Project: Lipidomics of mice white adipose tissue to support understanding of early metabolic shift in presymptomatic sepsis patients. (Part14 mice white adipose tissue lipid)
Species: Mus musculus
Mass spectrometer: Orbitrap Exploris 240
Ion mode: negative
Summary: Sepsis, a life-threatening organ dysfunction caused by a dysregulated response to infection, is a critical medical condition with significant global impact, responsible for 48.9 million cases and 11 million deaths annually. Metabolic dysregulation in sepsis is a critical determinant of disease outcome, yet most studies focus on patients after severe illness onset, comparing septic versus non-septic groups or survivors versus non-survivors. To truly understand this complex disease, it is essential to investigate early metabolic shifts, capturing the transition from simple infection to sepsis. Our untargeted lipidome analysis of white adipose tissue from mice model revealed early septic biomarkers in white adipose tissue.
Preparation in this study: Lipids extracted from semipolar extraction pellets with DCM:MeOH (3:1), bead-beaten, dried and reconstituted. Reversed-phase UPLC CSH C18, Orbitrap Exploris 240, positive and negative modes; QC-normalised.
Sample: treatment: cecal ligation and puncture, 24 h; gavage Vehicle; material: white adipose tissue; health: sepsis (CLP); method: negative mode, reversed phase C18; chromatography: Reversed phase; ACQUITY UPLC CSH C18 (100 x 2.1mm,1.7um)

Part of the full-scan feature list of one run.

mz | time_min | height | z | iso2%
907.207 | 9.52 | 1.3e6 | 1 | 74
820.156 | 9.53 | 1.3e6 | - | -
766.539 | 9.63 | 1.3e6 | 1 | 13
582.510 | 9.64 | 1.1e7 | 1 | 8
650.497 | 9.64 | 3.1e6 | 1 | 9
572.481 | 9.64 | 2.3e6 | 1 | 32
681.427 | 9.64 | 1.3e6 | 1 | 11
599.500 | 9.64 | 1.3e6 | 1 | -
671.398 | 9.65 | 1.4e6 | 1 | 39
788.544 | 9.66 | 2.7e6 | 1 | -
854.591 | 9.70 | 9.4e6 | 1 | 15
790.539 | 9.71 | 7.7e6 | 1 | 14
830.591 | 9.73 | 1.6e7 | 1 | 14
803.105 | 9.80 | 2.3e6 | 1 | 66
736.528 | 9.84 | 1.4e6 | 1 | -
698.513 | 9.89 | 1.7e6 | 1 | 12
748.528 | 10.00 | 2.3e6 | 1 | 14
724.528 | 10.09 | 1.6e6 | 1 | 11
893.155 | 10.11 | 1.8e6 | 1 | 71
830.591 | 10.12 | 6.1e6 | 1 | 16
686.513 | 10.12 | 4.2e6 | 1 | 11
875.145 | 10.14 | 1.3e6 | 1 | 72
965.195 | 10.16 | 3.3e6 | 1 | 88
716.523 | 10.20 | 1.9e7 | 1 | 11
784.511 | 10.20 | 1.5e6 | 1 | 12
1025.161 | 10.24 | 2.6e6 | 1 | 90
743.139 | 10.43 | 4.4e6 | 1 | 52
818.591 | 10.45 | 2.6e6 | 1 | 15
766.539 | 10.46 | 2.6e7 | 1 | 13
896.496 | 10.46 | 1.2e6 | 1 | 17
313.078 | 10.47 | 8.6e6 | 1 | -
223.028 | 10.47 | 5.9e6 | - | -
1116.139 | 10.47 | 5.8e6 | 1 | 52
1114.140 | 10.47 | 5.0e6 | 1 | -
1124.169 | 10.47 | 4.2e6 | 1 | 87
834.526 | 10.47 | 2.0e6 | 1 | 16
1025.253 | 10.48 | 3.8e7 | 1 | 90
239.060 | 10.48 | 7.5e6 | - | -
742.539 | 10.48 | 4.7e6 | 1 | 13
1015.224 | 10.48 | 2.9e6 | 1 | -
387.097 | 10.48 | 2.8e6 | 1 | 18
1042.242 | 10.48 | 2.5e6 | 1 | 90
1098.215 | 10.48 | 2.3e6 | 1 | 26
202.079 | 10.49 | 2.3e6 | 1 | -
1095.217 | 10.50 | 4.2e6 | 1 | 87
1017.222 | 10.50 | 3.3e6 | 1 | 52
1106.110 | 10.54 | 4.0e6 | 1 | 68
1104.112 | 10.54 | 2.8e6 | 1 | -
1093.240 | 10.54 | 1.5e6 | 1 | -
792.552 | 10.59 | 1.5e6 | 1 | 13
584.526 | 10.67 | 2.1e6 | 1 | 9
788.581 | 10.71 | 3.8e6 | 1 | 14
830.591 | 10.71 | 2.0e6 | 1 | 15
818.591 | 10.90 | 2.9e6 | 1 | 13
742.539 | 10.90 | 2.9e6 | 1 | 13
750.544 | 10.98 | 1.0e7 | 1 | 13
774.544 | 11.02 | 1.8e6 | 1 | -
700.528 | 11.23 | 1.6e6 | 1 | -
674.513 | 11.34 | 1.9e6 | 1 | 10
732.314 | 11.34 | 1.7e6 | 1 | 99
743.139 | 11.38 | 1.3e6 | 1 | 58
742.539 | 11.54 | 1.7e6 | 1 | 14
768.515 | 11.66 | 1.6e6 | 1 | 12
700.528 | 11.67 | 2.0e7 | 1 | 11
768.555 | 11.74 | 1.3e6 | 1 | 15
750.544 | 11.89 | 3.2e6 | 1 | 13
1011.200 | 12.08 | 1.7e6 | 1 | 85
832.607 | 12.50 | 1.5e7 | 1 | 15
900.594 | 12.51 | 1.6e6 | 1 | 15
1011.200 | 12.74 | 2.8e6 | 1 | 87
794.570 | 12.76 | 1.9e6 | 1 | 14
875.145 | 13.05 | 1.4e6 | 1 | 76
965.195 | 13.06 | 3.6e6 | 1 | 87
1169.242 | 13.17 | 4.1e6 | 1 | 81
1188.159 | 13.17 | 3.3e6 | - | -
1182.126 | 13.17 | 2.7e6 | - | -
1198.189 | 13.17 | 2.2e6 | 1 | -
1192.157 | 13.17 | 2.2e6 | - | -
223.028 | 13.18 | 2.1e7 | - | -
1168.259 | 13.18 | 3.0e6 | - | -
224.027 | 13.18 | 2.9e6 | 1 | -
1167.258 | 13.18 | 2.3e6 | - | -
225.025 | 13.18 | 1.9e6 | - | -
884.638 | 13.18 | 1.7e6 | 1 | -
203.087 | 13.18 | 1.6e6 | - | -
714.544 | 13.18 | 1.4e6 | 1 | -
1099.271 | 13.19 | 6.9e7 | 1 | 99
239.060 | 13.19 | 2.2e7 | - | -
313.078 | 13.19 | 8.9e6 | 1 | 12
1091.241 | 13.19 | 6.8e6 | 1 | 51
1089.243 | 13.19 | 5.2e6 | 1 | -
202.079 | 13.19 | 5.1e6 | 1 | -
1116.269 | 13.19 | 4.0e6 | 1 | 85
387.097 | 13.19 | 3.4e6 | 1 | 19
240.059 | 13.19 | 2.7e6 | 1 | -
241.056 | 13.19 | 2.2e6 | - | -
297.047 | 13.19 | 1.8e6 | - | -
874.512 | 13.19 | 1.5e6 | 1 | -
744.554 | 13.20 | 3.7e7 | 1 | 11
1180.127 | 13.20 | 4.1e6 | 1 | -
1190.158 | 13.20 | 4.1e6 | 1 | -
812.542 | 13.20 | 3.7e6 | 1 | 11
1071.167 | 13.20 | 2.7e6 | 1 | 97
1200.188 | 13.20 | 2.3e6 | 1 | 42
1178.123 | 13.20 | 2.3e6 | 1 | -
1115.211 | 13.20 | 2.1e6 | 1 | 43
1183.126 | 13.20 | 1.7e6 | 1 | 32
1193.156 | 13.20 | 1.4e6 | - | -
965.195 | 13.21 | 1.9e7 | 1 | 85
875.145 | 13.21 | 6.9e6 | 1 | 68
1189.159 | 13.21 | 3.2e6 | - | -
752.560 | 13.21 | 2.0e6 | 1 | 23
893.155 | 13.21 | 1.3e6 | 1 | 64
1079.187 | 13.21 | 1.2e6 | 1 | 84
843.660 | 13.25 | 1.4e6 | 1 | 16
1011.200 | 13.26 | 3.5e6 | 1 | 84
1086.129 | 13.26 | 1.4e6 | 1 | 56
1085.128 | 13.26 | 1.3e6 | - | -
692.583 | 13.27 | 1.3e6 | 1 | 9
784.346 | 13.31 | 1.3e6 | 1 | 100
677.545 | 13.36 | 1.3e6 | 1 | 9
873.670 | 13.37 | 1.8e7 | 1 | 18
941.657 | 13.37 | 2.5e6 | 1 | 18
846.622 | 13.37 | 1.5e6 | 1 | -
1178.179 | 13.37 | 1.4e6 | - | -
1011.200 | 13.38 | 9.6e6 | 1 | -
1014.199 | 13.38 | 4.9e6 | - | -
1025.162 | 13.39 | 2.7e7 | 1 | 100
870.622 | 13.39 | 1.9e6 | 1 | 24
1016.197 | 13.39 | 1.3e6 | 1 | 16
778.575 | 13.40 | 3.6e6 | 1 | 19
847.657 | 13.40 | 1.8e6 | 1 | 17
1175.179 | 13.42 | 1.7e6 | - | -
951.233 | 13.43 | 5.1e6 | 1 | 82
1176.179 | 13.43 | 2.2e6 | 1 | -
1013.199 | 13.45 | 8.3e6 | - | -
1015.198 | 13.45 | 2.8e6 | - | -
692.340 | 13.46 | 1.6e6 | 1 | 28
682.595 | 13.47 | 1.4e6 | 1 | 12
1079.188 | 13.48 | 3.2e6 | 1 | 89
1001.171 | 13.48 | 1.7e6 | 1 | 96
965.195 | 13.49 | 4.5e7 | 1 | 88
875.145 | 13.49 | 1.7e7 | 1 | 78
803.105 | 13.49 | 2.5e6 | 1 | 60
893.155 | 13.49 | 1.8e6 | 1 | 73
951.233 | 13.52 | 3.4e7 | 1 | 83
680.583 | 13.52 | 9.7e6 | 1 | -
670.554 | 13.52 | 6.7e6 | 1 | 38
748.570 | 13.52 | 6.0e6 | 1 | 12
697.573 | 13.52 | 3.9e6 | 1 | -
654.568 | 13.52 | 3.1e6 | 1 | 11
906.229 | 13.52 | 2.3e6 | 1 | 49
644.539 | 13.52 | 2.1e6 | 1 | 38
722.555 | 13.52 | 1.9e6 | 1 | 11
743.139 | 13.52 | 1.7e6 | 1 | 50
815.178 | 13.53 | 3.0e6 | 1 | 68
206.973 | 13.53 | 2.5e6 | - | -
905.228 | 13.53 | 2.4e6 | - | -
1019.220 | 13.53 | 1.8e6 | 1 | 77
593.122 | 13.53 | 1.5e6 | 1 | 34
728.559 | 13.55 | 7.9e6 | 1 | 11
1079.187 | 13.57 | 1.5e6 | - | -
1011.200 | 13.58 | 6.2e6 | 1 | 83
925.662 | 13.59 | 2.8e6 | 1 | 22
778.575 | 13.59 | 1.9e6 | 1 | -
857.675 | 13.60 | 2.2e7 | 1 | 17
202.079 | 13.60 | 4.9e6 | 1 | -
1242.278 | 13.60 | 2.9e6 | - | -
1173.290 | 13.61 | 7.2e7 | 1 | -
223.028 | 13.61 | 2.4e7 | - | -
239.060 | 13.61 | 2.2e7 | - | -
313.078 | 13.61 | 1.2e7 | 1 | 15
1165.261 | 13.61 | 4.9e6 | 1 | 55
1243.269 | 13.61 | 4.4e6 | 1 | 79
1163.263 | 13.61 | 3.6e6 | 1 | -
224.027 | 13.61 | 3.1e6 | - | -
240.059 | 13.61 | 2.9e6 | 1 | -
241.056 | 13.61 | 2.6e6 | - | -
297.047 | 13.61 | 2.6e6 | 1 | 12
225.025 | 13.61 | 2.4e6 | - | -
387.097 | 13.61 | 2.0e6 | 1 | 14
203.087 | 13.61 | 1.6e6 | - | -
660.593 | 13.61 | 1.3e6 | 1 | 20
706.599 | 13.62 | 1.4e7 | 1 | 14
831.659 | 13.62 | 5.5e6 | 1 | 15
1190.280 | 13.62 | 2.6e6 | 1 | -
696.570 | 13.63 | 2.6e6 | - | -
1241.277 | 13.63 | 2.5e6 | - | -
1272.207 | 13.63 | 2.3e6 | 1 | -
1262.178 | 13.63 | 2.2e6 | 1 | -
1254.148 | 13.63 | 1.6e6 | 1 | 67
815.178 | 13.64 | 4.8e6 | 1 | 70
743.139 | 13.64 | 3.1e6 | 1 | 54
774.586 | 13.64 | 1.4e6 | 1 | -
723.589 | 13.64 | 1.2e6 | 1 | -
1115.211 | 13.65 | 6.5e6 | 1 | 109
1028.159 | 13.65 | 2.4e6 | - | -
206.973 | 13.69 | 2.1e6 | - | -
887.686 | 13.69 | 2.0e6 | 1 | 17
844.651 | 13.69 | 1.5e6 | 1 | 16
860.638 | 13.70 | 2.0e6 | 1 | 18
886.653 | 13.71 | 2.2e6 | - | -
815.178 | 13.76 | 1.0e7 | 1 | 64
905.228 | 13.76 | 5.9e6 | - | -
593.122 | 13.76 | 5.9e6 | 1 | 44
906.229 | 13.76 | 5.5e6 | 1 | 45
639.128 | 13.76 | 2.5e6 | 1 | 35
1019.221 | 13.76 | 1.5e6 | 1 | 78
743.139 | 13.77 | 2.2e6 | 1 | 54
1218.135 | 13.77 | 1.9e6 | 1 | 74
1217.134 | 13.77 | 1.5e6 | - | -
710.630 | 13.81 | 1.9e6 | 1 | 14
700.601 | 13.82 | 1.3e6 | 1 | 30
694.599 | 13.83 | 1.5e7 | 1 | 13
762.586 | 13.83 | 9.3e6 | 1 | 12
684.570 | 13.83 | 7.5e6 | 1 | 40
711.589 | 13.83 | 4.8e6 | 1 | 13
854.672 | 13.83 | 2.5e6 | 1 | 16
965.195 | 13.84 | 4.5e6 | 1 | 88
1236.146 | 13.84 | 2.1e6 | 1 | 73
1055.245 | 13.84 | 2.0e6 | 1 | 99
648.593 | 13.84 | 1.6e6 | 1 | 12
1235.145 | 13.84 | 1.6e6 | - | -
875.145 | 13.84 | 1.4e6 | 1 | 77
859.690 | 13.84 | 1.3e6 | 1 | 13
828.656 | 13.85 | 1.7e6 | 1 | 14
668.583 | 13.85 | 1.3e6 | 1 | 14
690.604 | 13.89 | 1.8e6 | 1 | 14
710.586 | 13.90 | 1.6e6 | - | -
720.614 | 13.91 | 5.0e6 | 1 | 12
743.139 | 13.92 | 6.1e6 | 1 | 61
965.195 | 13.92 | 5.0e6 | 1 | 87
1055.245 | 13.92 | 4.2e6 | 1 | 103
202.079 | 13.92 | 2.8e6 | 1 | -
875.144 | 13.92 | 1.2e6 | 1 | 74
1247.309 | 13.94 | 5.0e7 | 1 | -
223.028 | 13.94 | 1.3e7 | - | -
313.078 | 13.94 | 1.0e7 | 1 | 13
239.060 | 13.94 | 1.0e7 | - | -
1317.284 | 13.94 | 4.5e6 | 1 | 76
1237.280 | 13.94 | 3.6e6 | 1 | -
1265.301 | 13.94 | 3.5e6 | 1 | 64
1025.161 | 13.94 | 3.2e6 | 1 | 91
1264.297 | 13.94 | 2.7e6 | - | -
1315.295 | 13.94 | 2.6e6 | 1 | -
1336.197 | 13.94 | 2.1e6 | 1 | -
297.047 | 13.94 | 2.0e6 | - | -
224.027 | 13.94 | 1.7e6 | 1 | -
845.675 | 13.94 | 1.6e6 | - | -
846.677 | 13.94 | 1.4e6 | 1 | -
225.025 | 13.94 | 1.4e6 | - | -
1117.211 | 13.95 | 7.9e6 | 1 | 40
1115.211 | 13.95 | 6.5e6 | 1 | -
1327.169 | 13.95 | 2.5e6 | 1 | 106
1326.169 | 13.95 | 1.9e6 | - | -
567.088 | 13.95 | 1.4e6 | 1 | 26
1346.226 | 13.95 | 1.3e6 | 1 | -
1086.129 | 14.02 | 2.4e6 | 1 | 65
461.116 | 14.02 | 2.1e6 | 1 | 22
1157.167 | 14.02 | 1.5e6 | 1 | 101
1055.245 | 14.03 | 5.8e6 | 1 | 91
965.195 | 14.03 | 4.4e6 | 1 | 86
1085.128 | 14.03 | 2.1e6 | - | -
743.139 | 14.06 | 4.5e6 | 1 | 55
206.973 | 14.07 | 2.1e6 | 1 | -
711.629 | 14.08 | 2.9e6 | 1 | -
720.371 | 14.08 | 1.3e6 | 1 | 14
787.473 | 14.09 | 1.6e6 | 1 | 65
807.531 | 14.10 | 2.4e6 | 1 | 14
797.502 | 14.10 | 1.7e6 | 1 | 36
708.614 | 14.11 | 8.4e7 | 1 | 13
698.586 | 14.11 | 2.9e7 | 1 | 37
725.604 | 14.11 | 1.6e7 | 1 | 13
202.079 | 14.11 | 2.2e6 | 1 | -
776.602 | 14.12 | 2.5e7 | 1 | 14
662.608 | 14.12 | 8.7e6 | 1 | 9
1025.161 | 14.12 | 4.6e6 | 1 | 98
1115.211 | 14.12 | 4.2e6 | 1 | 107
721.591 | 14.12 | 2.2e6 | 1 | 13
822.592 | 14.12 | 1.3e6 | 1 | 23
682.599 | 14.14 | 6.9e6 | 1 | 15
750.585 | 14.14 | 2.9e6 | 1 | 14
672.570 | 14.14 | 2.2e6 | 1 | 33
1087.127 | 14.15 | 1.6e6 | 1 | -
724.601 | 14.17 | 1.7e6 | - | -
734.630 | 14.19 | 5.2e6 | 1 | 13
1410.216 | 14.20 | 1.6e6 | 1 | -
1321.328 | 14.21 | 3.3e7 | 1 | -
223.028 | 14.21 | 1.1e7 | - | -
239.060 | 14.21 | 5.9e6 | - | -
313.078 | 14.21 | 5.2e6 | 1 | 14
859.690 | 14.21 | 4.4e6 | 1 | 17
1313.298 | 14.21 | 4.0e6 | 1 | 67
1391.307 | 14.21 | 3.9e6 | 1 | 78
1311.299 | 14.21 | 2.4e6 | 1 | -
1402.185 | 14.21 | 2.3e6 | 1 | 76
1338.319 | 14.21 | 2.2e6 | 1 | -
202.079 | 14.21 | 1.9e6 | 1 | -
297.047 | 14.21 | 1.5e6 | - | -
224.027 | 14.21 | 1.5e6 | 1 | -
1390.315 | 14.22 | 2.7e6 | - | -
1389.314 | 14.22 | 2.0e6 | - | -
1420.245 | 14.23 | 1.4e6 | 1 | -
888.669 | 14.24 | 1.6e6 | 1 | 22
872.683 | 14.25 | 2.2e6 | 1 | 17
749.587 | 14.29 | 5.9e6 | 1 | 17
1268.178 | 14.31 | 1.2e6 | 1 | 73
710.631 | 14.34 | 2.9e6 | 1 | -
700.601 | 14.34 | 1.3e6 | 1 | 36
682.591 | 14.36 | 1.6e6 | - | -
692.620 | 14.37 | 6.2e6 | 1 | 12
760.607 | 14.37 | 2.2e6 | 1 | 11
709.610 | 14.37 | 1.5e6 | - | -
722.630 | 14.38 | 1.5e7 | 1 | 15
790.617 | 14.38 | 8.2e6 | 1 | 14
712.601 | 14.38 | 6.1e6 | 1 | 41
739.620 | 14.38 | 4.0e6 | 1 | 13
856.688 | 14.38 | 3.1e6 | 1 | 16
683.594 | 14.38 | 1.3e6 | - | -
666.604 | 14.39 | 3.6e6 | 1 | 11
734.591 | 14.39 | 1.5e6 | 1 | -
696.614 | 14.40 | 5.2e6 | 1 | 14
764.602 | 14.40 | 2.5e6 | 1 | 14
686.586 | 14.40 | 2.4e6 | 1 | 39
1395.348 | 14.45 | 2.0e7 | 1 | -
223.028 | 14.45 | 9.8e6 | - | -
239.060 | 14.45 | 4.5e6 | - | -
313.078 | 14.45 | 2.4e6 | 1 | 13
1465.324 | 14.45 | 2.2e6 | 1 | 91
224.027 | 14.45 | 1.3e6 | - | -
1412.335 | 14.46 | 1.6e6 | 1 | -
1385.319 | 14.46 | 1.5e6 | 1 | -
1475.208 | 14.46 | 1.4e6 | 1 | -
1247.218 | 14.53 | 1.2e6 | 1 | -
736.646 | 14.62 | 3.5e6 | 1 | 24
726.617 | 14.63 | 1.5e6 | 1 | 43
680.620 | 14.65 | 1.8e6 | 1 | 12
700.601 | 14.65 | 1.2e6 | 1 | -
710.630 | 14.67 | 4.1e6 | 1 | 22
1469.367 | 14.68 | 1.3e7 | 1 | -
223.028 | 14.68 | 7.1e6 | - | -
239.060 | 14.68 | 2.8e6 | - | -
313.078 | 14.68 | 1.6e6 | 1 | 17
1157.167 | 14.84 | 1.3e6 | 1 | -
223.028 | 14.88 | 3.4e6 | - | -
694.635 | 14.89 | 3.2e6 | 1 | 13
223.028 | 15.07 | 2.0e6 | - | -
223.028 | 15.25 | 1.3e6 | - | -
248.960 | 21.03 | 1.9e6 | - | -
316.948 | 21.03 | 1.7e6 | 1 | -
452.922 | 21.03 | 1.3e6 | 1 | -
362.940 | 21.04 | 1.3e6 | 1 | 15
249.978 | 21.30 | 2.8e6 | 1 | -
235.926 | 21.30 | 2.5e6 | - | -
225.897 | 21.30 | 1.5e6 | - | -
239.949 | 21.30 | 1.4e6 | 1 | 33
